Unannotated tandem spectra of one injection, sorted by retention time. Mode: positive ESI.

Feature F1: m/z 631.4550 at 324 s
strong (>30%): 631.4551
medium (5-30%): 353.2263 613.4387 629.4420
weak (<5%): 203.1406 227.1921 258.0527 279.2214 295.2210 318.2137 337.2294 339.2505 351.2144 352.2111 354.2261 459.3443 570.3356 586.3380 588.3568 588.4982 595.3445 611.4436 612.3875 615.4534 616.4695 617.4867 628.4283 629.3441

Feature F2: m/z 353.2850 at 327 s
strong (>30%): 313.2914 331.3038 353.2832
medium (5-30%): 75.0276 77.0072 95.0170 113.0813 141.1085 147.0840 295.2838 314.2944 329.2864 332.3047 349.3178
weak (<5%): 89.0435 97.1028 101.0421 113.1367 129.0651 131.0891 145.1059 161.1001 171.0033 211.1933 285.0042 286.0054 331.2596 351.2876

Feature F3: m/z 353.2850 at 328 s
strong (>30%): 313.2946 331.3035 353.2805
medium (5-30%): 77.0076 85.1035 113.0800 117.0733 131.0880 147.0842 295.2802 314.2957 332.3044 349.3114
weak (<5%): 75.0283 79.0246 93.0378 95.0179 101.0441 145.1032 285.0089 329.2839 332.2525 333.3027 337.3030 351.2653

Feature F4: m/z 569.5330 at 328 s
strong (>30%): 569.5350
medium (5-30%): 549.4508 566.4447 567.4042
weak (<5%): 149.0953 157.0869 166.9014 249.2223 277.2180 279.2267 282.3029 317.2461 391.3624 407.3113 433.3728 499.4412 531.4359 532.4282 533.4635 536.4110 550.4608 551.5280 552.4991 553.5106 566.3699 566.5812 567.3447 567.4477

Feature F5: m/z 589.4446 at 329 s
strong (>30%): 587.4255 587.5494 589.4440
medium (5-30%): 279.2324 555.4393 557.4573 571.4349 573.4556
weak (<5%): 107.0861 109.1014 137.1339 173.1310 209.1521 261.2194 277.2138 280.2376 293.2105 307.2351 311.2112 337.2344 339.2528 361.2346 362.2366 451.3387 545.4674 575.4702 586.3577 586.4249

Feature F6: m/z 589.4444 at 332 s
strong (>30%): 587.5463 589.4440
medium (5-30%): 279.2334 337.2325 339.2512 573.4546 587.4305
weak (<5%): 109.1038 133.1040 149.1322 173.1307 277.2171 289.2148 293.2160 305.2474 306.2487 311.2178 338.2333 340.2524 401.3212 403.3536 507.2767 545.4510 555.4418 557.4504 574.4492 575.4606 586.4044

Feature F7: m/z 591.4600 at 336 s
strong (>30%): 589.4445 591.4609
medium (5-30%): 279.2319 309.2039 337.2322 339.2546 557.4581 575.4642 588.4343 588.5538
weak (<5%): 139.1126 277.2189 293.2438 295.2242 389.3365 403.3570 435.3441 447.3458 558.4629 559.4723 576.4692 589.5513

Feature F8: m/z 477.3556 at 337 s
strong (>30%): 477.3553
medium (5-30%): 475.3829
weak (<5%): 125.1363 139.1564 150.1337 165.1633 210.0968 220.1014 221.1893 250.1862 251.0451 281.2472 315.2342 322.2233 326.7252 343.2602 361.3159 363.1658 364.1685 411.3682 413.2850 415.3560 416.3587 419.2177 420.2473 429.3804 443.3864 454.2271

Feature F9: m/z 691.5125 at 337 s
strong (>30%): 691.5125
medium (5-30%): 689.4976
weak (<5%): 84.9177 283.0676 331.2991 332.2953 339.2501 358.1728 363.2803 375.1772 377.2759 379.2947 381.2969 411.2743 523.4003 524.3988 526.9168 617.5042 643.3913 646.4632 650.3811 653.4326 655.4252 659.4624 671.5646 688.4144 689.3742 689.4389

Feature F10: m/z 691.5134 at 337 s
strong (>30%): 691.5117
medium (5-30%): 689.4932
weak (<5%): 183.0515 331.3026 339.2447 363.3255 367.2581 368.7894 372.2857 375.2560 377.7666 409.2505 411.2712 412.2704 413.2838 475.3755 523.9090 524.4113 524.8918 524.9362 525.9120 635.4326 653.4080 653.4556 659.4727 676.4630 688.4756 689.5988

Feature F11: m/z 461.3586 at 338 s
strong (>30%): 459.3432 461.3619
medium (5-30%): 445.3633
weak (<5%): 151.1110 153.0005 159.1192 165.1276 179.0921 181.0539 209.1035 217.1990 224.1548 229.0324 235.8551 273.1774 281.2505 303.2762 319.2762 333.2516 341.8223 348.7555 402.2999 403.3472 418.3833 429.3814 443.3810 446.3612 457.3625

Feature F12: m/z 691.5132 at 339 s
strong (>30%): 691.5132
medium (5-30%): 411.2689
weak (<5%): 140.0663 231.0778 337.2362 344.1301 349.3175 368.2690 368.7769 396.9337 409.2581 412.2783 413.2784 414.2921 524.4113 524.9106 525.9188 642.3945 645.4222 646.3881 651.3933 656.4560 659.4233 688.4833 689.4940

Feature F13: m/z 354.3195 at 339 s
strong (>30%): 313.2922 331.3024 354.3169
medium (5-30%): 75.0297 77.0059 95.0175 97.1032 99.0648 111.0629 113.0789 117.0745 121.0716 127.0958 129.0748 131.0897 147.0844 314.2961 332.3047 333.3001 349.3089
weak (<5%): 89.0426 111.1173 145.1045 149.1005 225.2067 267.2491 295.2762 311.2766

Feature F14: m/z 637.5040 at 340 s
strong (>30%): 635.4864 637.5012
medium (5-30%): 634.4762
weak (<5%): 279.2404 305.2382 321.2442 339.2513 355.2440 616.4594 633.4665 635.3439 635.3865

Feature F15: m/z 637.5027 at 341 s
strong (>30%): 635.4847 637.5023
medium (5-30%): 634.4760
weak (<5%): 354.2343 355.2397 616.4623 617.4755 633.4777 635.4190

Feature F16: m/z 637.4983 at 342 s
strong (>30%): 634.4745 635.4844 637.5012
weak (<5%): 355.2427 634.4114

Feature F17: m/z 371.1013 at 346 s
strong (>30%): 285.0134 286.0019 355.0724
medium (5-30%): 91.0507 127.0550 196.0985 197.0447 256.9591 262.2139 267.0038 267.9960 284.9476 290.9159 299.0609 300.0644 331.3097 336.3247 339.0319 342.2765 345.1603 355.1703 355.3106 357.0723 358.0650 369.1605 369.2842 369.4399 371.1058

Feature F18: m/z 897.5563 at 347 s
strong (>30%): 599.4230 611.4240 612.4268 897.5547
medium (5-30%): 299.1379 600.4285 601.4185 613.4236
weak (<5%): 614.4297

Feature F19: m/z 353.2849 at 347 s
strong (>30%): 331.3047 353.2821
medium (5-30%): 99.0621 101.0442 107.0532 113.0745 129.0764 131.0886 143.0908 273.2252 295.2991 313.2867 332.2724 332.3059 351.1442
weak (<5%): 77.0083 83.0880 115.0543 117.0679 127.0975 136.0815 149.1010 202.1540 227.1241 263.2354 295.2790 298.9237 314.2847

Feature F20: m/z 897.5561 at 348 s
strong (>30%): 599.4233 611.4240 612.4264 897.5553
medium (5-30%): 299.1387 600.4279 613.4261
weak (<5%): 300.1430 601.4255 617.4760

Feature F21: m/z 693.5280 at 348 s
strong (>30%): 693.5273
medium (5-30%): 413.2876 691.5123
weak (<5%): 280.2403 337.2437 339.2492 340.2579 377.2618 395.2848 411.2724 412.2847 414.2858 644.4001 651.4111 653.4167

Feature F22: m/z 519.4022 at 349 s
strong (>30%): 239.1615 519.4026
medium (5-30%): 240.1636 303.2300 517.3832
weak (<5%): 237.1461

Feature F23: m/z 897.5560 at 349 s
strong (>30%): 599.4230 611.4244 612.4254 897.5569
medium (5-30%): 299.1377 600.4285 613.4260
weak (<5%): 300.1396 451.3738 601.4213 614.4271

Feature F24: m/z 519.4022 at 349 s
strong (>30%): 239.1619 519.4022
medium (5-30%): 240.1640 303.2291 517.3871
weak (<5%): 304.2350 503.4085 505.4346

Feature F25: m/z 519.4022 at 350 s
strong (>30%): 239.1627 519.4019
medium (5-30%): 240.1651 303.2298 517.3831
weak (<5%): 503.4088 505.4297

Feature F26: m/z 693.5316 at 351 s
strong (>30%): 693.5286
medium (5-30%): 411.2693 413.2889 691.5074
weak (<5%): 81.0684 157.1043 328.1502 337.2392 393.1970 409.2526 412.2762 414.2892 439.2349 496.9614 505.2520 525.4171 529.9355 596.5538 644.4062 645.4186 646.4369 653.3967 654.4216 655.4104 661.4332 671.4786 690.4771 690.5298

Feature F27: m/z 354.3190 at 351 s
strong (>30%): 313.2918 331.3056 354.3174
medium (5-30%): 77.0078 79.0246 95.0159 97.1021 113.0778 117.0744 131.0912 147.0834 149.0985 283.0862 295.2917 314.2972 332.3048 349.3183
weak (<5%): 75.0297 86.1057 96.0187 97.0436 111.0490 132.0929 159.1243 161.1013 201.8567 256.1550 329.3293

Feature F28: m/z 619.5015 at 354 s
strong (>30%): 617.4756
medium (5-30%): 337.2345 339.2512 540.0077
weak (<5%): 338.2415 340.2525 616.4644

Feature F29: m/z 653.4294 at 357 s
strong (>30%): 373.1892 391.1982 393.1961 653.4285
medium (5-30%): 281.2492 338.3415 371.1713 374.1855 375.1856 389.1863 392.2041 394.1953 577.4811 615.4390 619.4282 650.4052 651.4178 651.5251
weak (<5%): 135.1146 281.2162 299.2628 303.0863 343.1414 353.1401 390.1779 403.3580 409.1989 616.4800

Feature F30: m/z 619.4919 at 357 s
strong (>30%): 617.4767 619.4920
medium (5-30%): 339.2509
weak (<5%): 337.2356 338.2366 340.2521 540.0065

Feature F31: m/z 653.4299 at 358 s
strong (>30%): 391.1972 393.1921 653.4316
medium (5-30%): 111.1190 245.2286 263.2391 279.2342 281.2484 297.2410 299.2597 317.2682 371.1769 373.1763 374.1894 389.1954 392.2041 394.1915 405.3734 651.4203
weak (<5%): 371.1245 375.1859 395.1936 579.5129 610.3727 611.4416 615.4597 616.4631 650.5301

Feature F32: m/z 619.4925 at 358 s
strong (>30%): 619.4919
medium (5-30%): 339.2502 617.4769
weak (<5%): 337.2341 338.2383 340.2537 540.0024 558.0182 616.4612

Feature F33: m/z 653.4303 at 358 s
strong (>30%): 391.1995 393.1969 653.4294
medium (5-30%): 170.9963 281.2453 299.2554 371.1763 373.1861 374.1927 375.1826 389.1842 392.2049 394.1979 615.4745 619.4326 651.4152
weak (<5%): 174.9879 189.0054 257.0630 263.2347 265.2562 305.1402 338.3399 390.1924 577.4835 578.4958 650.5098 651.5128

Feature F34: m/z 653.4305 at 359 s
strong (>30%): 391.1987
medium (5-30%): 281.2480 299.2608 372.1745 373.1892 375.1812 389.1918 392.2013 393.1938 394.2055 615.4584 651.4204 653.4305
weak (<5%): 189.0090 217.0550 279.2319 338.0853 371.1790 374.1916 395.1915

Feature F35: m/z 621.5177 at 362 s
strong (>30%): 619.4907
medium (5-30%): 339.2498 618.4805
weak (<5%): 340.2526 540.0038

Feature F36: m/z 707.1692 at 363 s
strong (>30%): 707.1678
medium (5-30%): 357.0653
weak (<5%): 114.0676 149.0454 224.0595 225.0770 226.0440 285.0163 300.0635 301.0811 354.0759 355.0706 356.0726 358.0896 359.0339 371.1057 373.0978 429.0840 432.0824 434.2415 446.1221 447.1147 448.1248 449.1254 610.3859 646.4319 705.4688 705.5200

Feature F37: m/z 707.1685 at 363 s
strong (>30%): 707.1696
weak (<5%): 114.0659 223.0661 224.0630 282.0507 299.0717 300.0607 301.0626 343.0128 355.0674 356.0700 357.0695 359.0298 359.0673 371.0973 372.1053 373.0980 374.1017 375.1023 429.0946 430.0959 431.0812 432.0865 446.1268 447.1183 448.1148 641.4691 646.4455

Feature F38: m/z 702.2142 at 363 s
strong (>30%): 223.0632 299.0624 355.0701 356.0697 371.1025 372.1008 429.0881 445.1187
medium (5-30%): 149.0453 167.0557 207.0279 224.0629 225.0423 266.9993 281.0500 285.0075 297.0844 341.0187 357.0686 359.0314 360.0326 373.0989 430.0906 431.0898 446.1216 447.1217 663.4615 664.4508

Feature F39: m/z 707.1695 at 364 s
strong (>30%): 707.1692
weak (<5%): 223.0642 225.0613 281.0479 297.0856 298.0839 299.0654 300.0659 301.0583 355.0682 356.0711 357.0683 358.0695 359.0244 361.0262 371.1013 372.1026 373.0990 374.1017 375.0969 429.0912 430.0861 431.0885 432.0878 445.1194 446.1230 447.1187 449.1126

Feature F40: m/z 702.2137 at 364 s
strong (>30%): 223.0634 299.0632 355.0698 371.1029 372.1028 429.0883 445.1204
medium (5-30%): 167.0576 207.0323 224.0644 225.0456 266.9980 281.0529 285.0078 297.0833 298.0837 300.0628 341.0192 356.0699 357.0707 359.0282 360.0286 373.0983 430.0891 431.0857 446.1210 447.1181
weak (<5%): 358.0682

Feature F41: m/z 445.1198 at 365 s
strong (>30%): 359.0268 429.0851
medium (5-30%): 114.0540 127.0710 139.0369 140.9050 147.0679 148.0671 149.0422 163.1104 168.0550 181.0489 223.0675 225.0390 238.0619 279.8952 281.2495 290.9688 313.6881 324.9823 325.9837 341.0126 343.0175 360.0183 361.0287 400.8090 431.0965 443.3412

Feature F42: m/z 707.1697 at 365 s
strong (>30%): 707.1696
weak (<5%): 223.0632 224.0677 225.0624 287.0038 297.0796 298.0853 299.0602 300.0682 301.0608 355.0697 356.0685 357.0683 358.0662 359.0266 360.0295 371.0983 372.1022 373.0988 374.0956 429.0880 430.0923 431.0872 432.0889 445.1181 446.1156 447.1180 675.4000

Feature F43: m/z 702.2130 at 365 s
strong (>30%): 223.0644 297.0819 355.0689 371.1022 429.0891 445.1167
medium (5-30%): 224.0634 225.0436 266.9984 281.0524 285.0078 298.0860 299.0605 301.0599 341.0162 356.0711 357.0722 359.0264 372.1006 373.0989 374.1003 430.0894 431.0849 446.1189 447.1158 448.1155 663.4564 664.4632

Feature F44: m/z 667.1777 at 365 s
strong (>30%): 239.0961 299.0623 355.0701 359.0295 429.0932 663.4562
medium (5-30%): 221.0853 240.0936 281.0484 283.0419 305.2933 313.1062 342.9904 357.0651 360.0255 361.0263 430.0685 430.0998 430.8749 431.0851 505.3264 507.4254 533.4849 626.4057 646.4281 650.1562 664.4688 665.5400

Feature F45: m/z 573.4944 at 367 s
strong (>30%): 559.4729 573.5001
medium (5-30%): 151.1476 245.2257 263.2399 265.2188 267.1132 281.2448 291.2274 295.2213 298.2585 299.2556 300.2655 391.3590 403.3563 405.3686 419.3977 435.3451 435.3927 449.3629 457.3629 523.4445 541.4600 555.4387 557.4661 558.4686 560.4725 571.4380

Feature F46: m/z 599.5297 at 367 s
strong (>30%): 281.2459 299.2584 579.5005 597.4491
medium (5-30%): 95.0881 121.1006 125.0958 137.1337 141.1276 171.1024 179.1457 180.1541 189.1147 213.0018 245.2258 263.2419 264.2394 279.2379 297.2406 298.2459 300.2655 301.2192 391.3930 419.3453 433.4076 437.3601 561.4947 562.5052

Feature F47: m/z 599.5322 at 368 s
strong (>30%): 263.2358 281.2509 299.2594 561.4907 579.5012 597.4473
medium (5-30%): 95.0881 97.1044 119.0856 121.1012 141.1256 161.1304 165.1283 171.0983 195.0995 205.1940 211.1716 245.2253 280.2353 282.2567 300.2673 301.2126 319.2184 432.3486 562.4943 563.4885 580.5151 581.5292

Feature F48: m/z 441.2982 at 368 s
strong (>30%): 441.3021
medium (5-30%): 137.1367 276.1021 281.2642 304.8371 330.6997 382.3311 419.2310 438.4104 439.1944
weak (<5%): 179.0708 247.2394

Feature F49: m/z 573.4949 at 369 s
strong (>30%): 281.2484 559.4738 573.4935
medium (5-30%): 81.0730 109.1034 121.1038 123.1157 151.1498 181.1592 186.1591 245.2245 264.2338 279.2382 287.2202 288.2232 329.2953 371.3314 405.3712 431.0158 435.3488 449.3630 509.3907 523.4659 537.3398 557.4571 558.4681 560.4736 571.4307

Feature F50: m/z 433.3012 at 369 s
strong (>30%): 194.9976 433.3019
medium (5-30%): 81.0739 97.1049 111.1198 119.0872 134.1031 151.1123 179.0025 180.0015 180.9944 196.9690 197.0146 198.0123 213.0085 214.9850 229.0025 230.0053 231.0001 267.0852 281.0772 281.1059 282.1138 283.0860 307.2868 317.3004 389.3861 417.3749

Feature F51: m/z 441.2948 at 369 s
strong (>30%): 441.3005
medium (5-30%): 123.0435 219.1769 273.0522 273.1264 315.1633 439.1932 439.3536 439.4042 439.7857
weak (<5%): 407.3037 438.4731

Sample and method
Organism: Homo sapiens
MS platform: maXis
Preparation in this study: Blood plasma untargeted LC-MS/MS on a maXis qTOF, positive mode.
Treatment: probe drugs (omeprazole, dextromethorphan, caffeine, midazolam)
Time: 060 min after dosing
Clinical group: before antibiotics
Material: blood plasma
Method: LC-MS/MS positive mode maXis
Title: INN - Drug Metabolism Blood
Keywords: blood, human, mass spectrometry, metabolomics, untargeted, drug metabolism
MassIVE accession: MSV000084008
